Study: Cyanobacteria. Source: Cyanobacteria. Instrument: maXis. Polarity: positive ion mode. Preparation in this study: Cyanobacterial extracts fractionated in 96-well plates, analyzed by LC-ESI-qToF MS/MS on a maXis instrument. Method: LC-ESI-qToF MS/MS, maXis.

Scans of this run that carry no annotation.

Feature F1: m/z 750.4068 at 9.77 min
{"ms2": [[179.101,74],[198.089,77],[260.890,74],[329.248,74],[337.190,77],[344.798,86],[355.198,78],[471.352,83],[495.303,75],[496.287,102],[693.348,135],[695.332,80],[695.363,100],[709.382,1000],[710.389,338],[711.014,74],[711.381,344],[712.377,221]]}

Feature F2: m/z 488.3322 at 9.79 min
{"ms2": [[95.087,90],[133.092,78],[185.898,94],[221.112,80],[226.952,109],[227.182,82],[263.159,67],[353.093,122],[373.793,84],[377.218,86],[380.802,67],[419.265,80],[477.826,69],[484.309,107],[486.348,120],[486.462,69],[486.510,92],[488.327,1000]]}

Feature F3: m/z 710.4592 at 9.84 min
{"ms2": [[183.149,11],[185.099,12],[194.081,26],[238.909,11],[244.056,12],[280.202,12],[381.295,11],[424.245,11],[454.257,117],[455.262,47],[467.540,12],[534.884,11],[581.307,12],[617.882,11],[644.402,12],[708.472,13],[708.577,13],[710.460,1000]]}

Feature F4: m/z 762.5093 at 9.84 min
{"ms2": [[116.991,71],[167.161,64],[202.995,122],[227.059,66],[360.245,187],[361.246,80],[436.269,68],[441.214,64],[474.282,151],[474.352,73],[493.400,65],[518.273,76],[536.278,84],[642.352,80],[702.490,94],[725.898,68],[746.494,82],[762.508,1000]]}

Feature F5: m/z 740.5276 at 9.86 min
{"ms2": [[256.261,11],[279.267,12],[320.257,14],[338.269,20],[339.274,15],[340.286,11],[514.310,13],[524.613,12],[564.382,12],[564.496,443],[565.496,205],[566.499,46],[567.508,13],[607.500,15],[638.524,11],[738.034,18],[738.541,21],[740.528,1000]]}

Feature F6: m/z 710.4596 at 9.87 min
{"ms2": [[158.963,21],[167.066,22],[172.112,21],[194.073,21],[226.961,20],[250.213,21],[275.181,21],[354.294,18],[390.861,18],[454.259,69],[455.256,35],[475.484,21],[551.312,18],[557.320,21],[673.228,18],[701.472,20],[706.531,18],[710.461,1000]]}

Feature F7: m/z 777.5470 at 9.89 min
{"ms2": [[200.114,72],[218.121,74],[232.911,72],[242.928,135],[282.283,169],[311.256,98],[313.277,107],[497.312,146],[521.307,170],[522.310,73],[522.591,73],[602.531,320],[603.535,78],[711.506,78],[774.534,87],[775.457,106],[775.606,109],[777.547,1000]]}

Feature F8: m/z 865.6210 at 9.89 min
{"ms2": [[123.119,102],[145.101,92],[153.140,90],[226.950,146],[326.869,128],[385.179,92],[402.279,98],[405.310,112],[454.217,120],[470.397,130],[524.590,94],[566.898,110],[583.250,98],[655.416,104],[790.541,114],[862.445,104],[863.440,120],[865.623,1000]]}

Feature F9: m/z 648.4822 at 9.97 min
{"ms2": [[191.120,76],[220.947,72],[226.957,67],[273.204,67],[276.229,116],[323.266,75],[366.262,69],[445.378,75],[502.380,76],[525.357,69],[558.349,75],[564.924,75],[616.859,79],[645.418,78],[645.460,94],[646.448,148],[646.463,92],[648.477,1000]]}

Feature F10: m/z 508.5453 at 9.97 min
{"ms2": [[94.117,88],[107.986,67],[142.119,60],[144.136,64],[154.075,60],[158.965,109],[197.876,94],[237.223,60],[257.261,60],[284.292,73],[306.872,73],[346.682,72],[414.786,61],[460.911,61],[467.351,192],[476.517,61],[477.347,68],[508.546,1000]]}

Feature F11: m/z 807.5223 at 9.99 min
{"ms2": [[103.036,83],[158.965,82],[226.953,131],[301.092,116],[327.202,88],[331.187,82],[423.166,88],[497.309,137],[498.312,155],[572.352,85],[681.415,131],[682.422,103],[721.448,175],[761.485,186],[803.570,124],[804.570,214],[805.583,198],[807.525,1000]]}

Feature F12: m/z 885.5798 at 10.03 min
{"ms2": [[174.026,51],[226.948,70],[299.690,51],[301.147,92],[362.944,53],[366.913,56],[413.267,437],[414.263,181],[415.269,50],[494.568,278],[495.298,1000],[495.568,155],[496.300,440],[497.312,66],[497.559,57],[514.325,53],[793.571,50],[885.580,101]]}

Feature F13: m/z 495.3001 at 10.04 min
{"ms2": [[158.965,62],[172.861,30],[226.954,74],[240.267,33],[242.286,32],[253.111,30],[270.307,49],[288.120,36],[288.940,31],[293.697,30],[323.738,31],[362.921,28],[369.208,28],[448.669,32],[453.788,35],[487.651,35],[492.414,33],[495.299,1000]]}

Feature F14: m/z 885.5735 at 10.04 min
{"ms2": [[180.987,93],[226.949,210],[333.218,91],[362.917,93],[379.230,93],[393.228,89],[400.233,93],[413.267,391],[414.260,115],[494.561,241],[495.301,1000],[495.569,137],[496.301,235],[497.301,113],[522.595,93],[550.359,99],[682.716,86],[787.499,84]]}

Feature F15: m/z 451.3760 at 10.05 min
{"ms2": [[150.067,64],[165.091,76],[313.207,55],[327.142,70],[365.348,66],[377.275,57],[387.299,66],[390.404,55],[398.177,54],[413.265,350],[414.161,52],[419.387,70],[444.023,51],[446.774,51],[449.297,55],[451.373,1000]]}

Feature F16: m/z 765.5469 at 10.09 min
{"ms2": [[226.953,86],[233.179,40],[263.113,52],[313.271,47],[320.232,39],[430.916,41],[497.301,63],[498.311,42],[498.908,45],[509.307,54],[523.610,43],[537.336,49],[566.891,46],[634.878,56],[762.410,56],[762.504,99],[763.504,96],[765.547,1000]]}

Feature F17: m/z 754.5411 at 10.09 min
{"ms2": [[111.031,66],[211.193,59],[226.952,102],[413.262,89],[494.515,72],[578.510,239],[579.507,72],[580.525,66],[591.499,75],[654.322,74],[689.512,70],[709.385,289],[710.383,252],[711.380,419],[712.381,89],[751.535,244],[752.540,123],[754.545,1000]]}

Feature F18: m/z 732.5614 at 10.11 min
{"ms2": [[158.967,145],[221.230,118],[238.254,145],[256.266,142],[257.273,111],[265.252,122],[274.275,112],[275.275,115],[282.280,142],[298.277,200],[520.501,230],[521.501,124],[538.517,578],[538.581,115],[539.524,371],[556.532,476],[557.531,414],[732.561,1000]]}

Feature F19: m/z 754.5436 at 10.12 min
{"ms2": [[158.963,64],[190.914,49],[199.023,69],[306.227,46],[313.273,52],[313.310,55],[413.255,62],[578.510,425],[579.516,107],[580.514,78],[695.351,51],[709.386,180],[710.382,157],[711.382,143],[712.381,168],[713.376,45],[751.527,149],[754.542,1000]]}

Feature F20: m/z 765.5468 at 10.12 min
{"ms2": [[185.039,84],[222.229,84],[226.955,88],[243.092,81],[253.251,85],[259.100,81],[469.286,172],[483.289,75],[497.309,96],[498.287,136],[509.308,108],[511.324,73],[523.327,79],[536.284,87],[747.593,76],[762.508,256],[763.514,219],[765.548,1000]]}

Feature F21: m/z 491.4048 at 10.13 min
{"ms2": [[146.023,845],[158.958,845],[165.163,1000],[210.116,948],[219.900,983],[224.199,914],[242.287,845],[242.990,793],[270.314,793],[288.918,879],[399.466,776],[433.530,948],[452.112,793],[474.434,793],[482.803,811],[489.306,914],[489.345,931],[489.810,845]]}

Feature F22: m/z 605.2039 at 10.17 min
{"ms2": [[150.033,239],[188.015,226],[279.117,222],[320.885,259],[462.134,351],[476.158,330],[489.158,1000],[490.159,557],[490.220,414],[491.160,891],[517.163,284],[569.864,222],[579.885,222],[602.454,309],[602.494,351],[603.490,318],[603.568,314],[605.201,933]]}

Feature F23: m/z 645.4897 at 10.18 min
{"ms2": [[240.897,74],[254.053,88],[263.161,87],[288.265,113],[324.330,85],[326.876,83],[337.230,88],[360.332,78],[390.270,74],[445.815,74],[472.329,85],[475.444,92],[494.315,78],[572.827,80],[597.666,74],[614.897,80],[643.486,122],[645.487,1000]]}

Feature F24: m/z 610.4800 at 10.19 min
{"ms2": [[157.106,40],[200.080,44],[337.070,43],[409.770,39],[465.146,46],[473.368,39],[484.238,41],[499.773,43],[503.750,43],[530.404,45],[592.462,39],[607.203,44],[607.424,43],[607.510,81],[608.193,49],[608.388,61],[608.486,299],[610.479,1000]]}

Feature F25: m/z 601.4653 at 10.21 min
{"ms2": [[135.079,32],[205.083,34],[213.095,34],[226.950,52],[227.116,28],[250.834,28],[254.281,31],[295.255,29],[346.237,31],[355.239,38],[358.269,32],[438.134,32],[489.151,52],[490.169,39],[568.521,30],[598.344,38],[599.384,36],[601.467,1000]]}

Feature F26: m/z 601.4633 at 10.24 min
{"ms2": [[226.953,88],[263.127,93],[273.829,59],[294.937,80],[301.167,56],[331.144,52],[351.050,57],[398.369,62],[430.917,52],[490.161,61],[584.513,56],[586.428,55],[589.227,62],[593.360,56],[598.401,80],[599.518,69],[599.859,60],[601.464,1000]]}

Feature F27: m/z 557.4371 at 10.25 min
{"ms2": [[203.155,49],[239.242,55],[254.279,46],[262.065,46],[266.276,51],[281.083,54],[336.913,43],[363.237,43],[381.420,46],[461.330,55],[493.424,45],[501.310,52],[540.034,54],[554.945,52],[555.344,58],[555.583,52],[555.832,47],[557.437,1000]]}

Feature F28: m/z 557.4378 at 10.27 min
{"ms2": [[216.924,45],[284.293,59],[284.893,47],[285.298,66],[301.177,41],[341.035,52],[362.922,43],[375.820,44],[376.889,60],[420.881,46],[488.149,50],[493.374,51],[494.865,45],[511.846,48],[536.469,47],[555.330,42],[555.818,43],[557.436,1000]]}

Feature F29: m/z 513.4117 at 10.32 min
{"ms2": [[109.066,74],[184.093,59],[187.062,68],[202.197,97],[209.156,59],[210.173,65],[243.239,59],[249.788,65],[263.126,65],[311.931,59],[378.823,69],[385.191,64],[413.267,64],[510.419,62],[510.552,157],[510.586,122],[511.819,62],[513.411,1000]]}

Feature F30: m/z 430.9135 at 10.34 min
{"ms2": [[71.077,75],[194.139,71],[226.952,1000],[252.877,88],[320.867,87],[387.736,70],[388.233,77],[388.743,66],[390.325,65],[396.740,86],[397.239,113],[397.741,68],[408.245,72],[411.755,66],[413.239,67],[428.351,66],[429.313,102],[429.376,173]]}

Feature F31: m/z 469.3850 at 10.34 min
{"ms2": [[109.101,78],[123.121,98],[156.889,92],[205.123,74],[359.389,96],[371.226,76],[385.375,80],[403.399,112],[417.404,86],[421.427,96],[435.413,96],[436.416,82],[449.024,86],[466.530,448],[467.286,78],[467.328,76],[467.536,458],[469.385,1000]]}

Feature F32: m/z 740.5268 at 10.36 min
{"ms2": [[158.968,39],[199.026,35],[226.954,54],[294.939,43],[362.928,34],[367.177,34],[556.474,33],[563.511,35],[564.494,119],[565.491,58],[568.527,35],[570.164,37],[723.454,34],[736.430,39],[737.426,52],[737.615,50],[738.510,64],[740.525,1000]]}

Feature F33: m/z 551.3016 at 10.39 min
{"ms2": [[408.941,31],[421.234,39],[435.216,45],[450.222,70],[495.281,41],[496.287,37],[507.278,54],[508.339,121],[508.558,43],[509.316,148],[510.319,179],[523.311,100],[524.303,48],[525.314,37],[548.328,33],[549.276,42],[549.371,71],[551.303,1000]]}

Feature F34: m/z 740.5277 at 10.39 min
{"ms2": [[133.989,107],[220.873,97],[226.956,181],[237.125,97],[241.006,99],[475.041,118],[529.443,97],[542.344,97],[564.496,485],[565.494,391],[567.486,130],[641.273,105],[672.975,97],[736.541,145],[737.397,109],[738.040,99],[738.529,221],[740.530,1000]]}

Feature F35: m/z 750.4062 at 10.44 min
{"ms2": [[233.178,135],[306.310,133],[362.928,110],[442.878,110],[456.830,113],[495.305,144],[578.511,521],[579.511,169],[693.339,135],[694.332,133],[709.379,1000],[710.378,473],[711.377,484],[712.347,203],[713.385,153],[746.837,178],[747.441,207],[747.844,178]]}

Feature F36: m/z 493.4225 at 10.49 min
{"ms2": [[127.151,55],[156.984,51],[200.951,50],[226.247,61],[243.764,46],[288.945,62],[290.812,85],[301.177,49],[370.418,47],[388.978,51],[400.788,50],[425.142,51],[449.332,53],[469.790,46],[489.183,45],[490.315,45],[491.395,49],[493.423,1000]]}

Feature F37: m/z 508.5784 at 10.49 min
{"ms2": [[149.079,87],[158.965,83],[226.953,143],[233.057,95],[256.261,139],[257.296,97],[284.331,149],[298.279,93],[306.895,194],[308.894,97],[342.876,95],[351.808,85],[380.130,85],[401.693,105],[433.269,91],[468.962,91],[505.286,105],[508.579,1000]]}

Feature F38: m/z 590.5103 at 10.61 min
{"ms2": [[226.948,93],[252.876,114],[278.805,71],[313.280,120],[333.204,85],[337.283,77],[338.273,74],[388.848,99],[401.330,81],[436.386,71],[456.837,137],[524.828,112],[535.206,79],[552.739,70],[576.551,84],[588.458,322],[588.543,92],[590.512,1000]]}

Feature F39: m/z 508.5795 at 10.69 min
{"ms2": [[139.040,86],[165.091,86],[184.886,146],[235.125,91],[284.298,148],[301.229,97],[306.894,86],[327.236,91],[408.304,84],[415.398,84],[417.055,86],[441.301,140],[453.785,95],[466.310,93],[499.833,103],[503.411,89],[505.415,84],[508.579,1000]]}

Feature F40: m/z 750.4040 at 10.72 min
{"ms2": [[158.959,284],[226.959,242],[341.267,160],[354.898,180],[444.875,186],[494.568,150],[638.821,157],[679.361,157],[680.565,190],[709.380,1000],[710.396,497],[711.377,533],[712.387,219],[746.835,307],[747.413,624],[747.914,291],[748.451,186],[748.568,242]]}

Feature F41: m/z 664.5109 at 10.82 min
{"ms2": [[170.989,108],[226.952,185],[264.277,106],[294.933,106],[349.363,95],[362.922,191],[385.004,96],[423.223,102],[430.916,106],[492.230,127],[526.475,95],[593.536,129],[651.403,118],[661.443,133],[662.370,106],[662.448,137],[662.557,131],[664.514,1000]]}

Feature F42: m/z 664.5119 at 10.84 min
{"ms2": [[158.962,198],[226.953,460],[247.200,104],[249.210,109],[271.282,102],[285.185,104],[337.244,224],[362.930,327],[430.915,162],[492.254,104],[593.369,118],[594.363,129],[624.480,102],[660.865,102],[661.421,147],[662.555,133],[662.618,129],[664.507,1000]]}

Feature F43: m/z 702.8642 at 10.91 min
{"ms2": [[158.963,99],[226.950,893],[362.932,199],[430.917,1000],[431.928,159],[498.905,176],[508.509,111],[526.514,521],[566.887,492],[567.895,147],[633.407,106],[633.529,122],[636.419,106],[636.548,132],[637.413,209],[638.440,104],[699.531,107],[700.165,102]]}

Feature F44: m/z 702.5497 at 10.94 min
{"ms2": [[158.963,167],[226.954,310],[238.254,164],[256.263,183],[270.282,256],[362.925,297],[430.912,762],[498.906,182],[508.511,323],[509.516,95],[526.519,1000],[527.525,516],[566.882,103],[636.426,179],[636.556,130],[684.546,130],[699.403,101],[702.551,504]]}

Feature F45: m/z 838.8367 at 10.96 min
{"ms2": [[158.963,138],[226.951,1000],[227.951,106],[362.923,171],[498.903,163],[569.756,96],[633.511,102],[636.422,142],[637.429,114],[702.855,122],[770.858,189],[772.638,98],[772.947,100],[802.046,104],[809.514,102],[835.472,156],[836.466,106],[836.975,169]]}

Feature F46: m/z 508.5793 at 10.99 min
{"ms2": [[226.960,121],[243.152,87],[250.256,77],[256.300,153],[270.313,100],[287.833,89],[364.311,83],[383.191,79],[396.869,91],[399.681,92],[442.867,91],[443.127,76],[464.442,81],[489.813,74],[490.377,89],[491.484,77],[506.428,109],[508.583,1000]]}

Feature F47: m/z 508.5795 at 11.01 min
{"ms2": [[132.100,100],[139.082,100],[142.949,100],[142.965,111],[235.131,94],[241.228,91],[252.887,100],[256.295,104],[262.875,111],[302.187,124],[381.268,102],[413.279,124],[483.827,120],[505.387,141],[506.179,94],[506.393,150],[506.526,94],[508.580,1000]]}

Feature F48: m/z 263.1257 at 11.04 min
{"ms2": [[122.962,73],[135.049,64],[140.086,45],[170.014,50],[180.102,68],[192.952,48],[205.128,65],[210.895,71],[216.019,50],[219.098,54],[220.869,58],[242.082,47],[243.888,43],[261.131,768],[263.126,1000]]}

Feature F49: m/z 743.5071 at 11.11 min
{"ms2": [[118.120,25],[128.957,28],[146.119,29],[329.249,23],[347.220,24],[407.213,30],[408.302,27],[489.412,27],[570.549,34],[606.533,44],[607.370,27],[739.601,38],[740.574,48],[740.617,42],[741.497,26],[741.550,52],[741.590,29],[743.507,1000]]}

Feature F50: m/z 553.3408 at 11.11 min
{"ms2": [[189.791,40],[264.267,81],[278.281,40],[279.277,39],[408.410,32],[415.321,47],[441.217,107],[497.278,1000],[498.285,286],[499.285,108],[500.293,44],[533.467,43],[534.520,104],[535.504,33],[535.531,37],[550.478,37],[550.633,66],[551.504,55]]}

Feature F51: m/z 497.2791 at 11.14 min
{"ms2": [[121.100,63],[158.965,133],[163.143,70],[207.831,63],[226.952,577],[295.997,73],[360.321,73],[362.930,91],[363.936,69],[413.414,71],[449.466,64],[458.346,84],[469.763,94],[490.032,96],[494.438,124],[494.565,1000],[495.418,79],[495.565,657]]}

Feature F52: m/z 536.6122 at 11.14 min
{"ms2": [[142.941,99],[201.083,110],[264.257,117],[329.996,110],[354.942,129],[447.157,101],[479.532,126],[489.817,269],[492.541,145],[493.548,154],[522.512,258],[533.327,182],[533.845,131],[534.265,106],[534.336,108],[534.400,152],[534.593,108],[536.610,1000]]}

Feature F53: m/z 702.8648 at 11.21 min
{"ms2": [[158.963,198],[226.952,596],[362.924,381],[430.913,1000],[498.901,272],[526.529,281],[551.859,108],[562.507,112],[563.518,157],[566.891,222],[634.404,149],[634.874,107],[669.962,139],[699.595,130],[699.656,125],[700.482,200],[700.534,200],[700.584,234]]}

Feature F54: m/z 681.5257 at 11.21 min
{"ms2": [[133.982,52],[167.141,54],[226.953,101],[240.231,52],[282.312,82],[325.087,58],[420.831,61],[426.248,54],[505.364,58],[548.460,65],[560.425,53],[613.477,85],[614.476,56],[678.444,183],[679.445,76],[679.652,55],[679.932,53],[681.527,1000]]}

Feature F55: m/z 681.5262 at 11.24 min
{"ms2": [[226.952,73],[235.135,44],[325.873,43],[347.197,48],[366.304,51],[388.854,59],[440.244,58],[543.104,45],[613.487,43],[614.483,56],[641.394,48],[677.443,58],[678.454,178],[678.565,63],[679.431,58],[679.576,55],[679.688,45],[681.526,1000]]}

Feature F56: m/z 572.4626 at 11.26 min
{"ms2": [[123.086,96],[209.041,94],[215.963,92],[226.952,196],[359.181,94],[492.803,98],[506.752,92],[507.329,104],[523.365,100],[548.927,94],[554.486,108],[569.318,129],[569.451,106],[570.054,196],[570.380,224],[570.719,96],[570.847,141],[572.461,1000]]}

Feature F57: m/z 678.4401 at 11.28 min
{"ms2": [[200.954,485],[222.850,485],[236.216,436],[287.202,505],[294.937,446],[295.183,436],[303.281,426],[395.225,475],[449.382,466],[601.468,446],[644.437,505],[646.416,446],[674.375,485],[674.614,436],[675.636,535],[676.416,773],[676.503,554],[678.435,1000]]}

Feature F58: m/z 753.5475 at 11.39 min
{"ms2": [[158.963,27],[313.272,31],[314.272,30],[349.209,25],[469.273,27],[497.313,134],[498.316,47],[511.272,33],[512.280,25],[578.561,23],[621.427,26],[709.382,48],[710.390,32],[711.382,76],[749.506,39],[750.462,38],[751.525,31],[753.551,1000]]}

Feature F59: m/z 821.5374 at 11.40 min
{"ms2": [[158.962,152],[224.977,94],[226.951,177],[432.434,88],[469.272,125],[497.310,283],[574.446,94],[583.502,90],[698.294,92],[699.499,92],[752.533,142],[753.548,1000],[754.552,595],[755.551,144],[756.853,88],[792.465,96],[819.704,111],[821.549,175]]}

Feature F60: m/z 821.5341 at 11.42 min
{"ms2": [[146.119,42],[161.104,44],[226.951,65],[313.280,60],[336.931,44],[353.256,53],[430.902,44],[469.282,66],[497.308,91],[498.319,63],[753.546,1000],[754.552,449],[755.550,133],[756.566,44],[776.524,47],[817.558,45],[817.649,51],[819.488,55]]}

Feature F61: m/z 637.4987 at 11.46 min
{"ms2": [[148.108,75],[158.964,203],[226.954,153],[250.248,61],[265.978,65],[362.926,94],[389.233,77],[574.504,102],[607.134,62],[607.242,71],[614.957,61],[633.254,87],[634.417,202],[634.484,86],[635.398,156],[635.448,107],[635.518,99],[637.500,1000]]}

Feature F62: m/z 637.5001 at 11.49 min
{"ms2": [[158.962,70],[177.117,55],[185.066,49],[226.952,91],[228.946,48],[362.927,67],[394.199,46],[430.906,89],[435.331,55],[511.571,75],[569.319,56],[634.924,47],[635.151,47],[635.425,100],[635.465,59],[635.483,108],[635.579,57],[637.500,1000]]}

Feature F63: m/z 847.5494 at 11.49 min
{"ms2": [[165.106,44],[259.078,87],[301.212,44],[347.212,38],[429.194,38],[497.302,113],[498.308,53],[523.327,82],[540.339,40],[563.341,46],[779.563,1000],[780.566,796],[781.563,112],[807.997,65],[818.565,44],[844.131,46],[844.638,61],[847.552,128]]}

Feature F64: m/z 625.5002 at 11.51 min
{"ms2": [[210.795,94],[282.319,117],[288.138,82],[294.251,87],[311.288,106],[312.286,85],[340.357,174],[341.367,131],[426.375,85],[487.376,89],[559.414,87],[622.436,172],[622.480,222],[623.390,113],[623.424,156],[623.523,112],[623.628,142],[625.507,1000]]}

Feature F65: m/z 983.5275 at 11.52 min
{"ms2": [[226.953,153],[497.300,171],[502.495,102],[503.501,92],[779.565,1000],[780.569,681],[781.573,309],[781.635,110],[801.548,125],[802.550,125],[846.647,93],[869.380,90],[869.550,114],[937.519,341],[937.653,119],[938.520,205],[939.529,154],[981.884,92]]}

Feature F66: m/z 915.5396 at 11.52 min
{"ms2": [[160.094,49],[259.085,38],[291.230,38],[487.257,43],[523.320,49],[581.230,38],[713.618,47],[736.766,39],[757.576,49],[779.562,1000],[780.567,436],[781.571,168],[828.551,42],[869.529,50],[911.674,47],[912.651,56],[913.581,41],[913.807,49]]}

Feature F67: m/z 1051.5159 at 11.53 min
{"ms2": [[226.948,107],[281.076,120],[537.307,168],[546.268,112],[551.435,103],[572.586,109],[664.458,116],[753.567,116],[754.423,120],[779.567,1000],[780.572,368],[781.581,263],[782.567,153],[786.469,138],[801.539,160],[802.550,193],[1005.525,269],[1006.521,131]]}

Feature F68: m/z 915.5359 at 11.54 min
{"ms2": [[263.155,46],[278.210,46],[335.220,47],[497.309,91],[498.314,101],[523.330,77],[571.462,41],[593.141,42],[636.273,48],[752.526,44],[779.245,45],[779.565,1000],[780.565,547],[781.570,291],[782.572,48],[784.399,54],[911.586,43],[913.684,48]]}

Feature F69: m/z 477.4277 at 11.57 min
{"ms2": [[223.132,35],[243.928,33],[256.265,59],[257.267,37],[260.270,45],[412.126,34],[454.981,33],[459.428,36],[464.669,32],[474.306,44],[474.485,33],[475.097,36],[475.179,33],[475.270,33],[475.319,142],[475.402,62],[475.821,43],[477.428,1000]]}

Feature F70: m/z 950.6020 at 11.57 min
{"ms2": [[597.428,58],[606.412,55],[613.402,59],[649.382,55],[729.719,63],[752.530,55],[779.565,282],[780.127,57],[780.571,118],[781.580,68],[782.586,70],[867.423,55],[903.455,76],[947.693,98],[947.737,179],[948.051,59],[948.606,86],[950.607,1000]]}

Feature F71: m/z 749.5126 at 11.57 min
{"ms2": [[142.941,214],[261.182,222],[313.273,226],[357.177,214],[497.306,601],[709.367,564],[711.386,263],[745.834,292],[746.839,420],[747.325,222],[747.417,313],[747.481,358],[747.516,436],[747.600,284],[747.810,251],[747.856,416],[747.903,375],[749.511,1000]]}

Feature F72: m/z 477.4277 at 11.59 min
{"ms2": [[103.093,42],[125.085,52],[135.048,43],[158.965,51],[228.232,89],[256.262,48],[263.135,46],[271.912,55],[305.203,43],[335.175,43],[336.211,53],[433.301,47],[456.557,61],[469.745,59],[475.322,65],[475.409,81],[475.795,52],[477.426,1000]]}

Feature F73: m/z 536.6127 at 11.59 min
{"ms2": [[93.864,124],[199.776,93],[226.953,93],[254.290,118],[265.961,84],[282.313,116],[284.291,76],[284.330,76],[366.970,76],[470.781,80],[475.392,76],[492.549,89],[493.275,106],[495.293,78],[522.504,101],[534.338,124],[534.823,95],[536.612,1000]]}

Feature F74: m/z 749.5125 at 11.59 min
{"ms2": [[211.213,223],[313.282,171],[314.283,195],[336.211,203],[495.299,179],[497.302,578],[568.386,183],[681.452,191],[709.380,438],[710.353,243],[710.384,315],[711.447,195],[712.378,223],[746.849,199],[747.426,347],[747.854,454],[747.909,315],[749.502,1000]]}
